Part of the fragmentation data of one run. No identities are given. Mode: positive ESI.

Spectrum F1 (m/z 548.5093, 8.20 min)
85.1000 = 20,
107.0465 = 126,
107.0557 = 70,
121.0636 = 36,
149.0615 = 518,
163.1079 = 112,
167.0685 = 94,
219.1816 = 33,
223.1329 = 22,
419.3489 = 999,
475.4109 = 992,
492.4222 = 49,
531.4738 = 102,
531.5144 = 119

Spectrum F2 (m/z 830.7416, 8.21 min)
184.0732 = 60,
264.2684 = 98,
265.2719 = 94,
266.2743 = 36,
619.6196 = 29,
620.6236 = 72,
630.6152 = 71,
631.6200 = 133,
632.6228 = 346,
633.6349 = 20,
634.6384 = 53,
648.6260 = 77,
649.6307 = 167,
650.6323 = 458,
668.6438 = 60,
810.6772 = 33,
811.6801 = 33,
812.6837 = 999

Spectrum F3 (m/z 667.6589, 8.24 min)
252.2678 = 39,
253.2733 = 28,
264.2691 = 194,
265.2727 = 150,
282.2794 = 26,
283.2812 = 21,
619.6219 = 110,
631.6233 = 348,
649.6335 = 999

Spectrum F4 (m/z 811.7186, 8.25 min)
252.2690 = 47,
253.2727 = 26,
264.2695 = 321,
265.2727 = 200,
282.2803 = 26,
384.3843 = 33,
385.3875 = 30,
618.6212 = 28,
619.6221 = 160,
630.6202 = 212,
631.6224 = 999,
632.6349 = 36,
633.6380 = 190,
648.6284 = 76,
649.6331 = 393,
793.6705 = 57,
809.0856 = 29

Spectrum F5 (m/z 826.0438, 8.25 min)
262.2539 = 115,
263.2589 = 77,
265.2792 = 44,
280.2694 = 26,
626.6185 = 26,
627.6303 = 50,
629.6382 = 26,
630.6171 = 41,
631.6246 = 46,
631.6352 = 30,
644.6431 = 82,
645.6375 = 372,
646.6396 = 76,
663.6697 = 24,
664.6665 = 87,
766.6002 = 47,
807.6954 = 999,
807.7506 = 34,
808.6481 = 22,
808.7046 = 29,
811.7027 = 24

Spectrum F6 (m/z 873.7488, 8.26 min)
184.0736 = 147,
688.6271 = 37,
815.7003 = 999,
873.7523 = 185

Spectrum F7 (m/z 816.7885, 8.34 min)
125.0004 = 42,
184.0736 = 999,
185.0764 = 264,
264.2697 = 21,
265.2726 = 31,
634.6370 = 46,
635.6443 = 31,
636.6440 = 58,
798.6981 = 417,
814.0903 = 62

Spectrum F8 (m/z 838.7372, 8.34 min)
264.2691 = 161,
292.2997 = 43,
640.6398 = 135,
642.6580 = 21,
655.6173 = 39,
658.6500 = 430,
676.6583 = 63,
779.6079 = 94,
820.7029 = 999

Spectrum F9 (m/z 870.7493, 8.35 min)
59.0641 = 100,
125.0008 = 29,
184.0739 = 833,
264.2697 = 114,
614.6232 = 110,
632.6349 = 440,
650.6416 = 78,
794.6868 = 999,
812.6973 = 307,
867.9261 = 103

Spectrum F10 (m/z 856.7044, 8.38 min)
184.0724 = 999,
598.5317 = 47,
632.6395 = 54,
676.6563 = 483,
694.6663 = 907,
794.6885 = 123,
797.5989 = 54,
834.6810 = 59,
838.7015 = 156

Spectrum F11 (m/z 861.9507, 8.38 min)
354.4091 = 999,
646.6425 = 20,
662.6187 = 32,
664.6493 = 29,
675.6241 = 24,
676.6304 = 189,
826.7067 = 104,
844.7101 = 66,
861.9467 = 261

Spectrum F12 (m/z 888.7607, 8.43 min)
184.0748 = 24,
354.4098 = 107,
355.4119 = 72,
661.6111 = 23,
668.6506 = 22,
689.6436 = 51,
703.6602 = 999,
830.6775 = 158,
888.7520 = 454

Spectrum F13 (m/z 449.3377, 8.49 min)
59.0634 = 716,
428.8402 = 20,
449.3406 = 999

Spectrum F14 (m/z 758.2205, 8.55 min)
147.0664 = 16,
184.0728 = 16,
207.0300 = 13,
221.0845 = 32,
266.9983 = 7,
281.0517 = 152,
295.1035 = 11,
326.9714 = 14,
339.2933 = 9,
341.0165 = 72,
355.0706 = 57,
367.3086 = 5,
415.0368 = 48,
420.3209 = 6,
429.0879 = 75,
503.1076 = 105,
617.5880 = 6,
758.2217 = 999

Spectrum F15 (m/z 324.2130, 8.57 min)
57.0355 = 35,
59.0473 = 35,
86.1018 = 127,
139.0167 = 216,
149.0255 = 999,
159.1194 = 29,
205.0950 = 229,
223.1078 = 120,
265.1451 = 37,
279.1519 = 297,
279.1696 = 483,
282.1749 = 288,
282.2021 = 38,
289.1590 = 350

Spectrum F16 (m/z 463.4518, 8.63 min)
55.0644 = 9,
57.0739 = 16,
73.0506 = 18,
81.0751 = 17,
83.0880 = 31,
88.1104 = 12,
97.0994 = 52,
107.0896 = 13,
109.1053 = 46,
121.0955 = 42,
123.1189 = 75,
129.0998 = 19,
139.1121 = 23,
147.1208 = 51,
149.1337 = 10,
157.1316 = 16,
161.1343 = 30,
163.1451 = 16,
165.1288 = 16,
169.1310 = 39,
179.1796 = 14,
183.1304 = 40,
203.1737 = 32,
203.1844 = 118,
221.1888 = 197,
239.2090 = 26,
338.3677 = 23,
341.0159 = 47,
342.0078 = 24,
381.3681 = 25,
407.3801 = 43,
446.1138 = 63,
446.1384 = 27,
463.4497 = 999

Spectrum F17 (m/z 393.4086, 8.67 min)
57.0714 = 11,
69.0706 = 6,
71.0864 = 16,
72.0903 = 6,
81.0712 = 14,
85.1003 = 8,
95.0881 = 15,
109.1027 = 12,
113.1308 = 13,
137.1329 = 5,
149.0230 = 179,
150.0266 = 152,
151.0280 = 108,
151.1465 = 6,
167.0340 = 28,
168.0373 = 25,
169.0330 = 18,
261.1509 = 7,
263.1498 = 9,
280.1519 = 9,
281.1674 = 29,
305.3343 = 7,
323.3221 = 5,
375.3932 = 11,
376.2616 = 32,
393.4087 = 999

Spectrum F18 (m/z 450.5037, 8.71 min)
59.0630 = 102,
60.0657 = 20,
60.0819 = 7,
340.3910 = 10,
391.2809 = 8,
433.2149 = 10,
438.5012 = 10,
450.5021 = 999

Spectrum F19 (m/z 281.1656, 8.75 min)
121.0292 = 47,
122.0334 = 49,
123.0329 = 23,
149.0233 = 509,
150.0266 = 863,
151.0279 = 999,
205.0848 = 39,
206.0886 = 81,
207.0909 = 166,
281.1658 = 277

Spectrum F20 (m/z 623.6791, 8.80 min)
88.1136 = 154,
536.5764 = 999,
623.6797 = 539

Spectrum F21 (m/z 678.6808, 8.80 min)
59.0631 = 26,
247.2381 = 31,
264.2702 = 307,
265.1692 = 20,
282.2779 = 60,
292.2977 = 50,
390.3025 = 21,
423.3842 = 122,
449.3633 = 33,
463.4160 = 21,
489.4163 = 54,
489.4361 = 60,
580.5403 = 84,
580.5654 = 26,
630.6334 = 24,
630.6548 = 43,
642.6401 = 50,
642.6636 = 33,
643.6035 = 72,
660.6649 = 999,
661.4301 = 25,
661.4514 = 31,
661.4786 = 33,
661.6021 = 90,
661.6495 = 28,
678.6802 = 833

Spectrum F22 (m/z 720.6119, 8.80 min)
135.1171 = 6,
184.0726 = 22,
245.2153 = 6,
263.2404 = 15,
265.2514 = 16,
308.2918 = 12,
313.2763 = 14,
337.2719 = 10,
339.3045 = 13,
342.3030 = 8,
421.2619 = 9,
421.3313 = 174,
421.3609 = 14,
422.8209 = 6,
423.3470 = 144,
465.3862 = 7,
465.4029 = 8,
477.3824 = 7,
579.5316 = 129,
601.5179 = 242,
605.5448 = 271,
615.5449 = 6,
662.6732 = 11,
685.6100 = 6,
702.6821 = 8,
703.5096 = 6,
703.5875 = 34,
703.6291 = 28,
703.7010 = 10,
720.6073 = 999

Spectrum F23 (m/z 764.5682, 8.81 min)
59.0685 = 8,
102.1309 = 50,
184.0730 = 57,
551.3267 = 23,
579.5065 = 17,
579.5350 = 192,
605.5767 = 19,
623.5025 = 44,
663.4406 = 41,
663.5888 = 10,
663.6255 = 36,
682.5756 = 14,
764.5724 = 999

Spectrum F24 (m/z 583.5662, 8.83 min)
123.1142 = 23,
239.2454 = 22,
285.2474 = 85,
296.2959 = 36,
313.2753 = 586,
341.3062 = 106,
551.5943 = 33,
565.5469 = 999,
566.5644 = 25,
583.5613 = 595

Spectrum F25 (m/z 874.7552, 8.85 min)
125.0004 = 47,
184.0734 = 999,
185.0763 = 444,
186.0778 = 179,
689.6443 = 853,
871.9198 = 145

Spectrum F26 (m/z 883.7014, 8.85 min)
184.0738 = 99,
689.6368 = 30,
711.6266 = 77,
835.6160 = 136,
872.7091 = 999,
873.7102 = 87,
874.7175 = 24,
883.6982 = 256

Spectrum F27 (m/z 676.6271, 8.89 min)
264.2675 = 169,
282.2773 = 31,
292.2991 = 177,
297.2565 = 29,
315.2701 = 57,
389.3048 = 149,
391.3177 = 42,
398.4301 = 26,
628.6388 = 21,
640.6362 = 85,
641.5833 = 165,
658.6471 = 999,
659.5931 = 517

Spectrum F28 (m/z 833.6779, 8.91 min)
184.0730 = 22,
602.5182 = 35,
648.5961 = 28,
690.6449 = 125,
691.6470 = 137,
692.6502 = 681,
833.6696 = 999

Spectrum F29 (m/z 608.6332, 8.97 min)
59.0639 = 12,
240.2598 = 8,
254.2887 = 8,
268.2994 = 100,
284.3019 = 8,
286.3079 = 24,
340.3524 = 31,
354.4171 = 9,
368.3947 = 7,
496.2564 = 6,
550.5939 = 98,
552.3444 = 8,
573.5730 = 17,
573.5966 = 31,
578.6007 = 5,
578.6259 = 14,
590.6191 = 155,
591.3558 = 20,
591.5461 = 10,
591.5955 = 24,
591.6279 = 12,
608.6348 = 999

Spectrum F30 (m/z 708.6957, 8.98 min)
59.0642 = 37,
263.2337 = 37,
407.3126 = 650,
409.3327 = 568,
411.3474 = 442,
435.3491 = 69,
437.3597 = 33,
452.5262 = 29,
521.4499 = 21,
549.4884 = 24,
575.4887 = 61,
577.5081 = 29,
603.5331 = 999,
621.6534 = 35,
632.6333 = 54,
647.4574 = 61,
650.6547 = 24,
690.6597 = 49,
708.6943 = 384

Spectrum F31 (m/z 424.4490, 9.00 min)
57.0744 = 6,
58.0676 = 15,
60.0505 = 12,
71.0861 = 12,
83.0863 = 7,
228.2305 = 15,
282.3131 = 191,
284.3310 = 47,
296.3317 = 21,
300.3226 = 42,
310.3551 = 17,
322.3367 = 9,
336.3638 = 31,
340.3824 = 20,
353.2396 = 9,
366.1766 = 9,
389.2168 = 14,
407.3387 = 20,
407.3564 = 25,
424.4534 = 999

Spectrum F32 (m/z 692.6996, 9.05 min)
59.0625 = 71,
257.2031 = 19,
301.1426 = 165,
302.1477 = 133,
369.3519 = 19,
413.2682 = 321,
413.4652 = 58,
414.2691 = 525,
414.4610 = 35,
437.4046 = 75,
461.4038 = 20,
463.3714 = 37,
475.4198 = 27,
477.4165 = 41,
489.4279 = 43,
528.5330 = 20,
577.5223 = 931,
634.6509 = 70,
674.7156 = 20,
674.7424 = 27,
675.5009 = 32,
692.7023 = 999

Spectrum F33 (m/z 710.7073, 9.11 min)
59.0624 = 55,
59.0711 = 25,
88.1126 = 178,
135.1175 = 37,
265.2559 = 39,
335.3303 = 74,
340.2955 = 40,
354.4036 = 30,
409.3665 = 33,
410.3381 = 33,
411.3122 = 22,
411.3445 = 586,
413.2682 = 33,
437.3580 = 186,
437.3972 = 96,
439.3770 = 315,
439.4026 = 34,
465.3920 = 524,
465.4334 = 70,
467.4037 = 225,
493.4316 = 709,
521.4580 = 765,
521.5023 = 131,
549.4750 = 265,
549.4972 = 184,
577.5208 = 129,
622.6465 = 27,
623.6591 = 132,
650.6439 = 171,
652.6746 = 158,
661.6479 = 62,
668.5980 = 28,
675.5877 = 42,
675.6257 = 144,
693.6269 = 71,
710.7077 = 999

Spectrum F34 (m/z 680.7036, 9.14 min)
425.3991 = 89,
439.2068 = 49,
463.4143 = 49,
491.4471 = 48,
495.2649 = 176,
551.3290 = 216,
607.3896 = 350,
622.6483 = 50,
663.4519 = 999

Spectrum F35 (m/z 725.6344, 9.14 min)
59.0648 = 60,
335.1162 = 14,
341.3525 = 9,
413.2672 = 31,
552.3416 = 7,
605.5302 = 27,
605.5615 = 8,
627.5452 = 100,
665.4348 = 22,
665.4782 = 60,
682.5096 = 16,
707.7145 = 120,
708.6177 = 8,
723.2309 = 13,
725.6412 = 999

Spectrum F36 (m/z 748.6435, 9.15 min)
125.0000 = 11,
184.0714 = 64,
311.3108 = 19,
312.3088 = 19,
313.2708 = 16,
339.2917 = 28,
340.2915 = 23,
421.3232 = 20,
423.3464 = 51,
449.3700 = 45,
451.3568 = 12,
451.3874 = 36,
453.4005 = 11,
463.3813 = 14,
475.3800 = 24,
477.4099 = 12,
491.4266 = 16,
493.4177 = 57,
493.4396 = 39,
533.4593 = 39,
547.4872 = 14,
561.4713 = 12,
573.4708 = 18,
575.5162 = 26,
601.5165 = 21,
607.5573 = 26,
607.5842 = 11,
629.5449 = 121,
633.5660 = 28,
633.5950 = 24,
690.7037 = 20,
731.4603 = 12,
731.6016 = 16,
731.6375 = 24,
731.6591 = 10,
748.6329 = 999

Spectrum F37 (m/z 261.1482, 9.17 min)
88.1161 = 101,
98.9759 = 999,
99.9767 = 108,
99.9807 = 162,
140.0019 = 128,
141.0032 = 214,
142.0352 = 193,
159.0373 = 45,
159.9972 = 91,
160.0351 = 136,
201.0249 = 153

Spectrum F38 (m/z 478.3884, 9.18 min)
88.1135 = 999,
478.3879 = 903

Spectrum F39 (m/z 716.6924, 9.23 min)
59.0630 = 212,
326.3815 = 6,
378.2749 = 7,
487.3721 = 7,
515.4122 = 22,
575.4949 = 6,
601.5205 = 8,
699.5911 = 55,
699.6541 = 6,
714.4099 = 6,
716.6908 = 999

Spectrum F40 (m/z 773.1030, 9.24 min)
184.0738 = 110,
295.1129 = 23,
361.3618 = 39,
393.3221 = 54,
431.2772 = 105,
468.6545 = 95,
469.6619 = 29,
494.5280 = 83,
494.5459 = 45,
495.5225 = 15,
565.6223 = 64,
611.9182 = 50,
612.8819 = 377,
612.9084 = 84,
613.8715 = 50,
613.8872 = 34,
712.5637 = 63,
754.5935 = 111,
773.0984 = 999

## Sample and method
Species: Mus musculus
Treatment: high-fat diet plus streptozotocin
Material: dorsal root ganglia
Time: 24 weeks of age
Strain: C57BL/6
Project: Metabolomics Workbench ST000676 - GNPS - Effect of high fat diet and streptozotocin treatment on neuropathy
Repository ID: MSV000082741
